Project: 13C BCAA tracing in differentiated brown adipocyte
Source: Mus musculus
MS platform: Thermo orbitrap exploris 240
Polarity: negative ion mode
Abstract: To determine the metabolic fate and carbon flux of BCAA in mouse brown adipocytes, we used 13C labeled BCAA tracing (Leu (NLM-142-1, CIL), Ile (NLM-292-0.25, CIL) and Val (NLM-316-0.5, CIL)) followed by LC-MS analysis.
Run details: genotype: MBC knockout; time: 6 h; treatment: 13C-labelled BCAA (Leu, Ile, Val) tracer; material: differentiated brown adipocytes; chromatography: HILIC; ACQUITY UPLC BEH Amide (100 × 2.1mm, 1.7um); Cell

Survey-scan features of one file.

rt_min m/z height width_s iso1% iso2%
8.35 202.0725 6.5e4 16 - -
8.36 256.9234 8.2e4 3 - -
8.38 400.9555 8.7e4 3 - -
8.38 256.9705 6.6e4 9 - -
8.39 242.0799 4.9e5 3 - -
8.39 313.9240 2.4e5 4 - -
8.39 521.9836 2.1e5 4 - -
8.40 305.0451 7.1e4 34 - -
8.42 611.1449 8.6e5 3 25 14
8.42 305.0689 2.4e5 3 22 -
8.42 168.0431 2.1e5 9 - -
8.42 314.9655 2.1e5 15 - -
8.42 633.1270 1.8e5 3 28 -
8.42 293.9972 1.0e5 15 - -
8.42 667.0648 1.0e5 4 - -
8.43 482.9613 8.1e5 3 12 -
8.43 372.9606 3.9e5 4 - -
8.43 520.9995 3.9e5 3 - -
8.43 502.9889 2.5e5 4 - -
8.43 503.9729 2.4e5 4 - -
8.43 121.0885 2.2e5 102 - -
8.43 504.9433 1.3e5 4 - -
8.43 542.9815 9.7e4 4 - -
8.43 143.9156 8.4e4 15 - -
8.43 274.8724 8.1e4 14 - -
8.43 394.9426 7.3e4 3 - -
8.45 88.9880 5.0e5 8 - -
8.45 96.9601 4.3e5 10 - -
8.45 196.8949 1.6e5 16 - -
8.45 518.9838 1.4e5 10 - -
8.45 373.9445 1.2e5 2 - -
8.45 270.9255 1.1e5 9 - -
8.45 174.9374 8.6e4 8 - -
8.45 455.9963 7.6e4 3 - -
8.45 369.9131 6.9e4 2 - -
8.46 298.9130 4.8e5 3 - -
8.46 372.9704 3.1e5 16 - -
8.46 316.9236 2.5e5 3 - -
8.46 134.0472 1.1e5 104 - -
8.46 372.9128 8.5e4 4 - -
8.46 371.9740 7.6e4 16 - -
8.46 338.9047 6.2e4 4 - -
8.46 312.8557 6.2e4 14 - -
8.47 262.9531 1.0e5 25 - -
8.47 495.9565 6.2e4 7 - -
8.49 195.9058 7.5e5 15 - -
8.49 96.9696 6.0e5 16 - -
8.49 207.0421 2.5e5 7 - -
8.49 481.9772 1.4e5 4 - -
8.49 497.9723 1.3e5 4 - -
8.49 479.9617 9.2e4 4 - -
8.49 519.9545 6.2e4 4 - -
8.50 432.9690 6.6e4 4 - -
8.50 328.9236 6.5e4 3 - -
8.51 323.9893 2.1e5 5 - -
8.51 234.9137 1.8e5 12 - -
8.51 312.8912 1.2e5 12 14 -
8.51 348.9115 9.4e4 10 - -
8.51 346.9334 8.6e4 3 - -
8.51 537.9785 8.3e4 3 - -
8.53 314.9080 6.1e5 3 - -
8.53 174.9469 4.9e5 19 - -
8.53 252.9243 3.8e5 15 - -
8.53 338.9883 3.0e5 7 9 -
8.53 388.9067 2.6e5 5 19 9
8.53 322.9577 2.1e5 4 - -
8.53 330.9019 1.8e5 11 14 -
8.53 176.9359 1.6e5 4 - -
8.53 353.9992 1.2e5 4 - -
8.53 336.8900 1.2e5 3 - -
8.53 336.8774 1.0e5 3 - -
8.53 202.0739 7.3e4 9 - -
8.53 360.9703 6.5e4 7 - -
8.54 195.9058 8.6e5 3 9 3
8.54 273.8907 7.3e4 19 - -
8.54 267.4778 7.0e4 3 - -
8.55 196.9045 8.6e4 30 17 -
8.57 192.9114 2.6e5 61 - -
8.57 270.8889 7.2e4 22 - -
8.58 195.9058 9.1e5 86 9 -
8.58 273.8832 2.6e5 25 8 6
8.58 196.9028 1.3e5 100 - -
8.60 270.0031 8.3e4 32 - -
8.62 274.8803 9.2e4 24 - -
8.65 117.9287 8.0e4 90 - -
8.68 116.9286 6.1e5 30 - -
8.68 194.9090 9.1e4 2 - -
8.71 154.0622 2.7e5 12 6 -
8.72 255.1076 7.4e5 6 11 -
8.72 337.1108 2.2e5 7 - -
8.72 369.1976 1.3e5 4 - -
8.72 131.0826 8.5e4 5 - -
8.72 293.0634 8.5e4 6 - -
8.72 271.0815 8.3e4 5 - -
8.72 347.2157 7.7e4 3 - -
8.72 451.2010 6.3e4 2 - -
8.73 419.1134 6.7e4 6 - -
8.80 145.0983 8.4e5 2 7 -
8.82 319.0636 7.2e5 5 - -
8.82 278.0006 5.5e5 77 - -
8.82 227.1014 3.6e5 6 9 -
8.82 179.0381 1.9e5 90 11 -
8.82 355.9774 1.3e5 75 - -
8.82 309.1047 1.2e5 5 - -
8.82 287.1100 7.2e4 4 - -
8.82 313.1859 6.3e4 4 - -
8.83 146.9660 9.2e4 14 - -
8.93 304.1880 6.4e4 4 - -
8.94 172.9605 1.1e5 3 - -
8.94 188.9516 9.9e4 208 - -
8.94 323.1462 6.2e4 5 - -
8.95 116.9286 6.7e5 24 - -
8.95 94.9806 2.1e5 44 - -
8.97 202.0726 6.3e4 25 - -
8.99 136.1075 1.7e5 49 - -
8.99 263.0126 7.8e4 91 - -
9.02 247.9900 1.8e5 76 - -
9.04 192.9552 6.3e4 30 - -
9.08 202.0264 8.9e4 85 - -
9.10 96.9696 2.1e5 53 - -
9.10 90.0277 1.2e5 174 - -
9.10 171.1027 7.3e4 138 - -
9.12 135.0759 7.0e4 116 - -
9.13 94.9806 2.3e5 11 - -
9.13 325.9675 7.6e4 74 - -
9.15 154.9474 6.8e5 34 - -
9.16 133.0143 8.3e5 6 - -
9.16 202.0820 1.6e5 3 13 -
9.16 194.9090 8.7e4 5 - -
9.17 208.9346 8.6e5 36 - -
9.17 201.0255 6.7e5 48 - -
9.23 179.0381 2.1e5 26 - -
9.24 116.9286 5.4e5 5 - -
9.25 223.0200 2.5e5 95 - -
9.28 154.9474 7.0e5 8 - -
9.31 116.9286 5.6e5 7 - -
9.34 179.0381 2.1e5 12 - -
9.43 201.0255 7.1e5 32 - -
9.45 133.0143 7.5e5 31 - -
9.47 116.9286 5.5e5 12 - -
9.49 192.9114 2.1e5 44 - -
9.49 350.8600 1.9e5 97 - -
9.49 305.0233 1.2e5 77 - -
9.49 202.0738 6.9e4 16 - -
9.50 236.9531 3.8e5 95 - -
9.50 191.0198 3.1e5 28 - -
9.52 246.9812 9.0e4 97 - -
9.52 202.0730 6.3e4 44 - -
9.53 154.9474 7.8e5 9 - -
9.53 179.0381 2.2e5 21 - -
9.53 203.0231 1.1e5 90 - -
9.54 80.9168 9.3e4 67 - -
9.54 184.0285 8.2e4 91 - -
9.56 227.0049 2.6e5 86 - -
9.57 174.9924 8.4e4 128 - -
9.58 283.0287 2.5e5 65 - -
9.58 365.0312 1.2e5 65 - -
9.58 244.9611 8.0e4 76 - -
9.58 312.8991 7.3e4 62 - -
9.61 196.9943 4.9e5 64 4 -
9.61 75.0088 2.4e5 109 - -
9.61 250.9816 1.2e5 76 - -
9.68 234.9215 1.2e5 71 - -
9.69 156.9441 6.2e4 82 - -
9.71 381.0092 8.9e4 67 - -
9.72 136.1075 1.4e5 27 - -
9.73 299.0064 1.7e5 67 - -
9.73 172.9609 9.8e4 4 - -
9.75 196.9943 4.6e5 5 - -
9.78 314.9308 2.9e5 80 - -
9.78 114.9363 9.8e4 60 - -
9.80 166.9837 4.2e5 85 - -
9.82 234.9759 1.1e5 74 - -
9.82 683.2679 7.9e4 12 36 -
9.83 292.9460 1.9e5 77 - -
9.83 315.9280 1.8e5 78 - -
9.84 173.9575 6.9e5 83 - -
9.84 217.0030 4.8e5 34 - -
9.84 233.9243 1.8e5 70 - -
9.84 295.9205 9.8e4 77 - -
9.86 202.0825 1.3e5 3 - -
9.86 80.9168 1.0e5 21 - -
9.87 119.0350 4.5e5 110 - -
9.87 123.9021 9.1e4 61 - -
9.87 281.1508 6.3e4 86 - -
9.88 391.9079 2.8e5 76 25 -
9.88 126.9051 1.7e5 106 - -
9.88 155.9470 8.6e4 77 - -
9.88 90.0097 6.3e4 16 - -
9.90 311.9017 1.2e5 55 - -
9.91 292.8916 2.1e5 68 - -
9.91 288.9091 2.0e5 64 - -
9.91 233.9787 1.3e5 82 - -
9.91 364.8888 8.6e4 56 - -
9.91 256.9613 8.3e4 85 - -
9.93 310.9022 5.6e5 67 - -
9.93 286.9121 4.4e5 64 - -
9.93 336.9644 1.0e5 72 - -
9.93 330.8616 8.2e4 52 23 105
9.93 304.9280 7.4e4 66 - -
